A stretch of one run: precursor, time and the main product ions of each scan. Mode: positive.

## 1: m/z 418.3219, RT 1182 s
• {100.0050, 8}
• {109.0856, 11}
• {109.1226, 7}
• {166.1148, 9}
• {180.1252, 6}
• {234.1591, 8}
• {279.2089, 10}
• {289.2207, 9}
• {291.2228, 13}
• {292.2104, 10}
• {316.1795, 7}
• {321.2127, 6}
• {336.2859, 19}
• {358.2664, 7}
• {373.3638, 7}
• {381.3494, 100}
• {382.3562, 7}
• {401.4152, 22}

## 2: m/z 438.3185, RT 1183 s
• {131.0782, 5}
• {138.0750, 6}
• {140.0920, 4}
• {145.0983, 4}
• {147.1147, 100}
• {148.1215, 7}
• {152.0937, 6}
• {166.0765, 13}
• {166.1105, 4}
• {184.0899, 57}
• {185.0968, 4}
• {194.1203, 3}
• {274.2251, 9}
• {275.2304, 4}
• {292.2384, 51}
• {393.3014, 4}
• {396.3002, 4}
• {435.3594, 3}

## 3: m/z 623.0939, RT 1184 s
• {289.9899, 11}
• {291.9892, 6}
• {330.0103, 10}
• {332.0063, 14}
• {352.0159, 10}
• {394.0326, 33}
• {412.0484, 6}
• {414.0417, 21}
• {416.0391, 13}
• {456.0593, 29}
• {458.0708, 6}
• {476.0697, 24}
• {478.0636, 39}
• {479.0635, 6}
• {540.0925, 100}
• {541.0970, 12}
• {558.1057, 37}
• {559.1057, 6}

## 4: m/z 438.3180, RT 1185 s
• {138.0753, 6}
• {140.0917, 6}
• {147.1166, 100}
• {148.1166, 8}
• {166.0762, 11}
• {167.0808, 4}
• {184.0892, 53}
• {185.0940, 5}
• {194.1112, 10}
• {223.1906, 3}
• {237.1217, 4}
• {248.2475, 3}
• {274.2269, 8}
• {292.2386, 49}
• {293.2391, 8}
• {403.3347, 6}
• {435.3797, 4}
• {436.3587, 3}

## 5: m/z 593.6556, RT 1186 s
• {111.0890, 4}
• {124.0654, 4}
• {176.0513, 4}
• {183.1995, 4}
• {189.0922, 4}
• {197.1937, 5}
• {286.2033, 4}
• {309.3734, 25}
• {310.3609, 100}
• {311.3690, 25}
• {327.3914, 28}
• {328.3961, 15}
• {338.3903, 6}
• {395.3419, 4}
• {519.3631, 4}
• {557.5565, 7}
• {591.4889, 10}
• {591.6065, 7}

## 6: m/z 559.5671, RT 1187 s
• {103.0897, 63}
• {137.1190, 53}
• {156.1042, 45}
• {165.1851, 60}
• {168.1232, 81}
• {194.1472, 46}
• {201.1520, 52}
• {209.1143, 47}
• {225.1066, 48}
• {274.9767, 52}
• {282.0981, 52}
• {295.2024, 61}
• {310.3668, 50}
• {367.2307, 47}
• {376.4228, 47}
• {499.5391, 100}
• {517.3685, 59}
• {557.5153, 73}

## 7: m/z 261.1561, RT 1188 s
• {123.1000, 61}
• {147.1056, 53}
• {164.1274, 49}
• {165.0459, 58}
• {167.1037, 64}
• {177.1532, 61}
• {183.1169, 64}
• {189.1225, 90}
• {203.1653, 100}
• {204.1675, 81}
• {218.2116, 49}
• {243.1269, 70}
• {244.1512, 49}
• {245.1043, 44}
• {253.1667, 49}
• {259.1598, 47}

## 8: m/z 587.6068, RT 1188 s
• {137.0816, 77}
• {190.0721, 64}
• {209.1192, 64}
• {210.0006, 91}
• {268.1454, 83}
• {283.1916, 85}
• {287.1977, 69}
• {308.3389, 64}
• {339.1646, 66}
• {345.3044, 69}
• {392.2212, 65}
• {413.3391, 70}
• {470.4008, 73}
• {496.4648, 64}
• {508.3015, 66}
• {558.1211, 99}
• {584.3643, 97}
• {585.6279, 100}

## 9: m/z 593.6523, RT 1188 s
• {128.0178, 4}
• {139.0958, 4}
• {169.0682, 5}
• {197.0039, 6}
• {197.1025, 4}
• {201.1981, 4}
• {252.1414, 4}
• {309.3774, 25}
• {310.3591, 100}
• {311.3657, 41}
• {312.3681, 7}
• {327.3879, 27}
• {328.3923, 4}
• {392.2322, 4}
• {518.3967, 4}
• {557.5634, 5}
• {591.4807, 12}
• {591.6052, 11}

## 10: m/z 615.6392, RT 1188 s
• {115.1066, 60}
• {140.1361, 60}
• {233.0795, 72}
• {245.2687, 82}
• {280.1975, 73}
• {306.3348, 60}
• {337.1602, 71}
• {338.2384, 61}
• {352.2987, 60}
• {361.3797, 68}
• {372.9069, 87}
• {378.3427, 82}
• {531.4009, 60}
• {558.1332, 62}
• {559.4512, 66}
• {561.6218, 62}
• {613.4204, 61}
• {613.5408, 100}

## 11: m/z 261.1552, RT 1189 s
• {124.1072, 54}
• {133.1231, 55}
• {134.1235, 57}
• {145.1278, 55}
• {149.0799, 49}
• {150.0532, 55}
• {162.1013, 53}
• {164.1284, 61}
• {167.0939, 66}
• {177.1569, 57}
• {178.1522, 86}
• {184.1338, 54}
• {220.1258, 47}
• {220.1752, 71}
• {224.1696, 100}
• {227.0540, 50}
• {233.1294, 74}
• {246.1911, 51}

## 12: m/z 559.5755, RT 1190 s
• {177.1989, 49}
• {197.0413, 49}
• {198.1518, 51}
• {211.1732, 100}
• {212.1330, 54}
• {218.1584, 57}
• {238.1685, 49}
• {269.0247, 52}
• {287.1710, 51}
• {295.2043, 69}
• {308.3531, 51}
• {321.2365, 60}
• {324.2028, 53}
• {357.1381, 58}
• {358.2127, 52}
• {375.2563, 49}
• {502.3145, 51}
• {518.3643, 49}

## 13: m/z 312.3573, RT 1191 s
• {102.1102, 100}
• {123.0995, 38}
• {141.0661, 26}
• {148.0985, 26}
• {149.0837, 25}
• {153.1258, 41}
• {158.1781, 26}
• {183.1276, 30}
• {192.1360, 31}
• {214.1711, 30}
• {228.1859, 30}
• {228.2750, 30}
• {233.1603, 38}
• {251.1634, 50}
• {252.1704, 38}
• {268.2018, 47}
• {310.2236, 27}
• {310.2652, 26}

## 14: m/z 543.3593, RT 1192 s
• {127.1061, 7}
• {159.0997, 9}
• {160.0662, 7}
• {200.1264, 6}
• {210.1198, 6}
• {229.2380, 8}
• {331.3095, 6}
• {338.2325, 6}
• {348.3081, 13}
• {359.2773, 7}
• {384.3767, 6}
• {388.4484, 8}
• {419.3556, 100}
• {420.3605, 33}
• {429.3518, 7}
• {482.3980, 7}
• {483.5034, 6}
• {541.4433, 12}

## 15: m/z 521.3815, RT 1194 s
• {113.0895, 48}
• {139.0742, 25}
• {159.1030, 100}
• {190.1561, 25}
• {193.0758, 26}
• {193.1174, 30}
• {195.1009, 28}
• {208.1377, 29}
• {222.2628, 27}
• {239.2735, 31}
• {241.2616, 32}
• {271.2461, 41}
• {284.1896, 39}
• {308.3083, 91}
• {376.3740, 25}
• {397.3719, 84}
• {518.5401, 36}
• {519.5477, 29}

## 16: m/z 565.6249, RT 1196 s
• {122.9908, 4}
• {133.1259, 4}
• {281.3422, 18}
• {282.3240, 97}
• {283.3263, 26}
• {299.3560, 22}
• {303.2110, 3}
• {309.3716, 21}
• {310.3611, 100}
• {311.3671, 17}
• {315.1212, 4}
• {327.3939, 8}
• {328.3993, 5}
• {338.2302, 4}
• {427.3229, 4}
• {441.3408, 8}
• {503.3912, 4}
• {563.4794, 6}

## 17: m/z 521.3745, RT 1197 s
• {111.0583, 20}
• {113.0922, 20}
• {148.0665, 25}
• {162.0864, 21}
• {211.1288, 21}
• {239.2787, 20}
• {263.1759, 20}
• {267.2897, 23}
• {296.3390, 25}
• {308.3087, 100}
• {309.3361, 21}
• {326.3506, 32}
• {361.3376, 25}
• {463.2746, 20}
• {463.3076, 21}
• {519.4047, 28}
• {519.4821, 41}
• {519.5311, 34}

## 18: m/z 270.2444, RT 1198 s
• {95.1004, 8}
• {98.0738, 18}
• {100.0957, 7}
• {103.1342, 7}
• {138.1463, 6}
• {140.1302, 19}
• {150.1216, 13}
• {167.1430, 19}
• {168.1295, 25}
• {169.1137, 10}
• {169.1335, 7}
• {189.1425, 8}
• {207.1806, 36}
• {208.1814, 10}
• {224.1662, 10}
• {225.1956, 100}
• {226.1804, 28}
• {229.1797, 6}

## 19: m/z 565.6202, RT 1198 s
• {131.0418, 5}
• {134.1247, 5}
• {138.9642, 5}
• {207.1647, 5}
• {229.0889, 6}
• {281.3410, 12}
• {282.3226, 83}
• {283.3261, 27}
• {284.3290, 5}
• {299.3549, 19}
• {309.3784, 27}
• {310.3592, 100}
• {311.3696, 33}
• {327.3878, 16}
• {441.3418, 11}
• {442.3448, 5}
• {547.5852, 6}
• {563.4547, 9}

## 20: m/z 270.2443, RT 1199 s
• {98.0756, 6}
• {100.1332, 6}
• {113.0671, 5}
• {126.1136, 16}
• {140.1292, 23}
• {148.1099, 7}
• {168.1274, 44}
• {169.1064, 7}
• {169.1398, 12}
• {172.1361, 5}
• {207.1895, 18}
• {211.1572, 5}
• {215.1526, 6}
• {224.1598, 11}
• {225.1982, 100}
• {226.1776, 15}
• {226.2027, 27}
• {230.1776, 6}

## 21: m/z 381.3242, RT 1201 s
• {112.0920, 10}
• {126.1101, 8}
• {149.0866, 11}
• {168.1231, 9}
• {177.0777, 9}
• {180.1315, 13}
• {193.1131, 9}
• {208.1358, 12}
• {225.1956, 23}
• {234.1506, 26}
• {236.1594, 8}
• {279.2133, 24}
• {280.2227, 9}
• {291.2171, 52}
• {292.2255, 9}
• {336.2824, 100}
• {337.2859, 24}
• {379.3094, 8}

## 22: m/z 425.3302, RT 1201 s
• {101.0879, 48}
• {107.1043, 43}
• {118.0919, 32}
• {119.1119, 38}
• {135.0656, 39}
• {146.1124, 31}
• {165.0246, 51}
• {179.0959, 44}
• {184.0904, 35}
• {251.1634, 49}
• {265.3012, 37}
• {294.2184, 42}
• {295.0703, 34}
• {295.2080, 34}
• {298.2090, 100}
• {319.3533, 40}
• {378.2939, 38}
• {423.2575, 40}

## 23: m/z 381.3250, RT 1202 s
• {112.0918, 13}
• {126.1139, 13}
• {178.1517, 18}
• {180.1308, 16}
• {203.1405, 15}
• {206.1537, 17}
• {225.1939, 25}
• {234.1473, 49}
• {235.1535, 16}
• {236.1661, 25}
• {263.1743, 19}
• {279.2103, 13}
• {291.2188, 85}
• {292.2214, 16}
• {293.2354, 16}
• {322.2539, 15}
• {336.2809, 100}
• {337.2850, 32}

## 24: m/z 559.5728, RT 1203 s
• {123.0570, 60}
• {131.0277, 75}
• {158.9948, 74}
• {159.0576, 68}
• {173.1051, 61}
• {218.9519, 70}
• {229.0467, 66}
• {283.1672, 57}
• {285.0633, 75}
• {294.2503, 57}
• {328.3366, 58}
• {351.1898, 56}
• {366.2502, 71}
• {379.0396, 60}
• {442.4308, 71}
• {507.4044, 55}
• {525.4404, 59}
• {557.4615, 100}

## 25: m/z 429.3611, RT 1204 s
• {107.1012, 22}
• {113.1260, 41}
• {158.9927, 33}
• {165.0174, 28}
• {168.1458, 22}
• {176.0953, 21}
• {183.1575, 18}
• {226.9876, 33}
• {238.1946, 18}
• {239.0237, 22}
• {303.2386, 47}
• {313.2322, 19}
• {364.2437, 18}
• {368.3224, 18}
• {382.3317, 27}
• {383.3580, 30}
• {387.3295, 18}
• {427.3740, 100}

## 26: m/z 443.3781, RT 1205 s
• {122.1184, 18}
• {126.1125, 17}
• {131.0272, 27}
• {150.1167, 19}
• {169.1357, 22}
• {173.0043, 17}
• {174.0837, 17}
• {205.0198, 100}
• {223.0285, 30}
• {251.0701, 20}
• {307.1917, 25}
• {317.2538, 24}
• {338.2913, 25}
• {396.2992, 32}
• {420.2500, 21}
• {441.3271, 19}
• {441.3559, 24}
• {441.4861, 27}

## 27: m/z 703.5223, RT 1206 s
• {107.1056, 28}
• {120.1105, 26}
• {138.9268, 24}
• {168.0843, 22}
• {216.9663, 22}
• {226.9863, 100}
• {253.0705, 27}
• {315.2396, 27}
• {335.2921, 21}
• {357.0624, 26}
• {357.1188, 31}
• {359.2484, 25}
• {362.9820, 31}
• {384.2787, 34}
• {427.3275, 50}
• {447.3428, 23}
• {452.0152, 21}
• {670.0994, 22}

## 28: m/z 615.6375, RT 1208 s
• {158.9886, 86}
• {159.0720, 38}
• {183.0308, 31}
• {200.9839, 35}
• {216.1245, 32}
• {216.9585, 100}
• {218.9538, 31}
• {226.9874, 97}
• {243.2133, 31}
• {273.0157, 50}
• {312.3110, 30}
• {335.2856, 40}
• {341.0238, 32}
• {355.0673, 32}
• {387.0441, 66}
• {455.0565, 31}
• {554.9453, 30}
• {613.6672, 69}

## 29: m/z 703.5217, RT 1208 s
• {119.1028, 12}
• {158.9886, 23}
• {200.8876, 12}
• {205.0186, 22}
• {226.9899, 100}
• {251.0715, 16}
• {262.9859, 12}
• {299.1028, 12}
• {315.0117, 10}
• {333.3291, 10}
• {362.9973, 14}
• {364.2426, 13}
• {383.3584, 13}
• {427.3308, 17}
• {446.2997, 11}
• {448.3149, 10}
• {499.1919, 10}
• {700.5886, 12}

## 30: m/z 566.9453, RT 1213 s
• {158.9900, 84}
• {205.0167, 11}
• {226.9866, 100}
• {273.0112, 10}
• {282.3271, 31}
• {299.3580, 8}
• {300.3549, 6}
• {309.3778, 6}
• {310.3563, 30}
• {311.3658, 8}
• {315.0140, 10}
• {327.3857, 12}
• {338.2212, 7}
• {365.2513, 5}
• {409.3056, 6}
• {427.3214, 35}
• {428.3158, 8}
• {441.3321, 7}

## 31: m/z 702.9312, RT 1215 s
• {158.9885, 26}
• {205.0170, 6}
• {226.9875, 100}
• {247.0146, 2}
• {262.9857, 3}
• {273.0129, 4}
• {294.9875, 5}
• {315.0084, 5}
• {341.0123, 4}
• {362.9842, 8}
• {364.9905, 2}
• {383.0120, 3}
• {409.0167, 2}
• {427.3179, 8}
• {428.3266, 3}
• {430.9828, 8}
• {450.9956, 2}
• {569.0609, 2}

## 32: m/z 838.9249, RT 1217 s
• {158.9874, 14}
• {216.9529, 2}
• {226.9875, 100}
• {227.9881, 3}
• {242.9672, 2}
• {273.0096, 2}
• {294.9835, 14}
• {341.0119, 3}
• {362.9836, 31}
• {383.0056, 4}
• {409.0145, 4}
• {427.3258, 6}
• {430.9798, 29}
• {455.0439, 2}
• {498.9771, 5}
• {519.0059, 3}
• {566.9814, 2}
• {634.9810, 2}

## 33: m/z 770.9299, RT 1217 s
• {158.9885, 16}
• {226.9861, 100}
• {227.9905, 5}
• {229.0004, 2}
• {247.0147, 3}
• {273.0199, 3}
• {294.9806, 5}
• {315.0188, 3}
• {341.0142, 2}
• {362.9834, 26}
• {363.9856, 5}
• {383.0149, 3}
• {427.3258, 5}
• {428.3304, 2}
• {430.9832, 12}
• {451.0169, 2}
• {545.0126, 2}
• {567.3440, 4}

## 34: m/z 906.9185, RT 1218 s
• {158.9908, 9}
• {216.9599, 4}
• {226.9864, 100}
• {227.9897, 5}
• {294.9839, 11}
• {341.0117, 5}
• {362.9836, 86}
• {363.9816, 5}
• {366.2577, 4}
• {383.0047, 3}
• {427.3134, 5}
• {430.9837, 58}
• {432.0104, 3}
• {451.0057, 7}
• {452.0015, 3}
• {498.9832, 10}
• {566.9753, 9}
• {902.7281, 3}

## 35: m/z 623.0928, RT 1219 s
• {158.9898, 30}
• {205.0140, 11}
• {216.9570, 27}
• {226.9854, 37}
• {332.0063, 11}
• {394.0342, 29}
• {414.0440, 11}
• {416.0498, 17}
• {427.3253, 10}
• {456.0647, 19}
• {476.0670, 29}
• {478.0672, 37}
• {540.0895, 100}
• {541.0950, 10}
• {558.1051, 36}
• {619.5399, 17}
• {620.5336, 10}
• {621.5084, 10}

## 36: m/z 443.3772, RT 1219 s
• {118.0084, 26}
• {141.0727, 19}
• {141.1192, 17}
• {182.1143, 17}
• {205.0113, 100}
• {241.0523, 18}
• {262.9880, 31}
• {284.2278, 22}
• {295.2531, 14}
• {298.2116, 30}
• {312.2252, 32}
• {370.3383, 16}
• {376.3321, 17}
• {382.2929, 46}
• {396.3158, 28}
• {397.3352, 21}
• {423.3483, 14}
• {441.3766, 15}

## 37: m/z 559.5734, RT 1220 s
• {158.9887, 47}
• {159.1017, 10}
• {189.0725, 15}
• {208.1110, 11}
• {215.0131, 10}
• {216.9532, 82}
• {218.9561, 44}
• {226.0839, 14}
• {226.9817, 100}
• {245.0424, 10}
• {262.0911, 11}
• {289.0677, 11}
• {352.9695, 10}
• {369.0802, 11}
• {375.0588, 10}
• {376.3598, 10}
• {403.0233, 10}
• {543.3768, 11}

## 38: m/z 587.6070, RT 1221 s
• {109.1160, 6}
• {172.1318, 6}
• {205.0180, 71}
• {223.0338, 13}
• {226.9814, 8}
• {251.0742, 15}
• {273.0162, 100}
• {294.9796, 6}
• {308.2014, 6}
• {317.1993, 6}
• {341.0150, 33}
• {344.0793, 6}
• {381.2309, 7}
• {392.3251, 6}
• {570.5580, 7}
• {585.4835, 6}
• {585.5371, 7}
• {585.6377, 8}

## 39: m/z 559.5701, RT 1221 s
• {158.9887, 93}
• {169.0525, 15}
• {189.0846, 20}
• {205.0172, 58}
• {216.1780, 16}
• {216.9587, 99}
• {218.9602, 28}
• {226.9895, 100}
• {273.0232, 22}
• {285.0762, 14}
• {300.9264, 14}
• {312.0440, 21}
• {358.1059, 15}
• {359.2550, 17}
• {363.3981, 15}
• {427.3224, 18}
• {557.5475, 23}
• {557.5994, 17}

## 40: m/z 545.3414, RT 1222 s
• {163.0277, 9}
• {165.0151, 7}
• {205.0181, 24}
• {216.9626, 8}
• {264.3107, 10}
• {273.0190, 6}
• {348.3057, 9}
• {349.3028, 6}
• {387.0393, 10}
• {387.2657, 9}
• {387.3217, 8}
• {388.0506, 8}
• {405.3357, 100}
• {406.3427, 21}
• {407.3421, 5}
• {419.3603, 9}
• {420.3607, 5}
• {488.3341, 9}

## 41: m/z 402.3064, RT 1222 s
• {95.0901, 7}
• {111.1387, 7}
• {150.0563, 9}
• {166.0832, 19}
• {170.1172, 6}
• {196.1162, 6}
• {220.9910, 12}
• {263.1922, 6}
• {264.2816, 7}
• {269.1779, 7}
• {291.1670, 7}
• {291.8118, 6}
• {292.3041, 20}
• {293.3134, 8}
• {338.3211, 100}
• {339.3235, 22}
• {346.0971, 7}
• {399.3757, 8}

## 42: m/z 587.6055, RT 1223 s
• {123.0609, 17}
• {158.9910, 22}
• {193.1580, 15}
• {205.0144, 70}
• {216.9572, 18}
• {251.7573, 18}
• {256.2013, 16}
• {273.0145, 100}
• {341.0136, 39}
• {374.3314, 19}
• {394.2779, 17}
• {409.0255, 18}
• {427.3178, 45}
• {462.3712, 16}
• {502.2755, 18}
• {552.5912, 18}
• {585.6139, 33}
• {585.6623, 22}

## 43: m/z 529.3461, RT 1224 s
• {118.0773, 3}
• {137.0805, 2}
• {140.0916, 4}
• {147.0272, 3}
• {167.0617, 2}
• {176.1053, 2}
• {205.0187, 7}
• {215.0161, 2}
• {216.9563, 3}
• {259.1082, 3}
• {278.9586, 3}
• {304.3117, 2}
• {348.3071, 4}
• {395.2859, 2}
• {405.3363, 100}
• {406.3427, 22}
• {470.4348, 2}
• {527.4535, 2}

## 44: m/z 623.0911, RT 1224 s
• {226.9860, 8}
• {245.9745, 7}
• {287.9955, 9}
• {290.9733, 10}
• {292.9823, 7}
• {332.0068, 16}
• {352.0139, 9}
• {394.0317, 20}
• {414.0441, 11}
• {415.0227, 7}
• {416.0323, 14}
• {427.3208, 8}
• {456.0631, 13}
• {476.0679, 19}
• {478.0653, 37}
• {540.0900, 100}
• {541.1037, 12}
• {558.1074, 29}

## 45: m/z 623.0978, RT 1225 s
• {158.9902, 8}
• {226.9931, 7}
• {269.9814, 7}
• {332.0088, 12}
• {352.0178, 14}
• {354.0142, 8}
• {394.0345, 27}
• {412.0540, 7}
• {414.0444, 20}
• {416.0405, 18}
• {427.3219, 7}
• {456.0667, 12}
• {476.0688, 22}
• {478.0710, 42}
• {494.0799, 7}
• {540.0963, 100}
• {541.0956, 14}
• {558.1082, 35}

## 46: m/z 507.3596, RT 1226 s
• {99.0736, 7}
• {112.1415, 5}
• {127.0686, 8}
• {145.0848, 12}
• {149.0495, 4}
• {197.1360, 4}
• {201.1385, 4}
• {239.2770, 13}
• {244.9130, 4}
• {280.3077, 7}
• {296.3000, 4}
• {308.3061, 100}
• {309.3051, 22}
• {340.2859, 5}
• {365.3515, 4}
• {383.3502, 24}
• {444.4076, 4}
• {507.3583, 4}

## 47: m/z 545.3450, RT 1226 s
• {140.0918, 10}
• {163.0300, 7}
• {226.9818, 6}
• {250.0810, 5}
• {264.0578, 6}
• {264.3133, 15}
• {334.3268, 7}
• {335.1925, 5}
• {348.2981, 7}
• {361.3300, 6}
• {405.3386, 100}
• {406.3028, 6}
• {406.3455, 35}
• {419.3563, 15}
• {420.3569, 10}
• {470.3373, 6}
• {487.3897, 5}
• {542.5399, 6}

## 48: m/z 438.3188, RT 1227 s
• {140.0892, 13}
• {147.1146, 100}
• {148.1175, 17}
• {166.0739, 13}
• {182.1054, 7}
• {184.0893, 60}
• {185.0889, 6}
• {194.1043, 5}
• {250.2209, 5}
• {270.0803, 4}
• {274.2238, 14}
• {284.0629, 4}
• {292.2390, 27}
• {293.2414, 14}
• {312.2289, 9}
• {396.2852, 4}
• {396.3074, 5}
• {436.3118, 5}

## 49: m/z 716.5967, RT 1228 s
• {95.1025, 6}
• {109.1178, 8}
• {121.1193, 6}
• {135.1347, 8}
• {237.2544, 8}
• {249.0158, 5}
• {311.3069, 12}
• {316.6665, 6}
• {370.3294, 5}
• {387.2795, 5}
• {416.4276, 5}
• {509.4951, 5}
• {575.5941, 100}
• {576.5986, 45}
• {577.6174, 15}
• {582.2894, 5}
• {622.1073, 6}
• {697.1315, 5}

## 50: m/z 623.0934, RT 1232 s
• {290.9561, 5}
• {329.9928, 5}
• {331.9867, 12}
• {351.9917, 5}
• {353.9882, 8}
• {394.0105, 17}
• {396.0073, 5}
• {414.0185, 14}
• {416.0122, 12}
• {456.0338, 14}
• {458.0280, 7}
• {476.0405, 15}
• {478.0345, 30}
• {540.0598, 81}
• {541.0632, 8}
• {558.0737, 25}
• {559.0820, 5}
• {623.0938, 100}

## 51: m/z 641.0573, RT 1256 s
• {227.0576, 29}
• {276.8813, 43}
• {312.9151, 34}
• {316.9739, 31}
• {361.1213, 31}
• {413.9122, 28}
• {440.0416, 27}
• {470.7845, 27}
• {482.8671, 29}
• {508.3596, 37}
• {528.8696, 31}
• {533.7880, 28}
• {540.0421, 30}
• {560.8477, 27}
• {574.3418, 29}
• {602.0790, 100}
• {603.0823, 35}
• {620.0155, 28}

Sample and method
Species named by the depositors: Colostethus panamansis
Acquired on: maXis
Run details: extract: ethyl acetate; medium: R2A broth; setting: dorsal skin
Dataset: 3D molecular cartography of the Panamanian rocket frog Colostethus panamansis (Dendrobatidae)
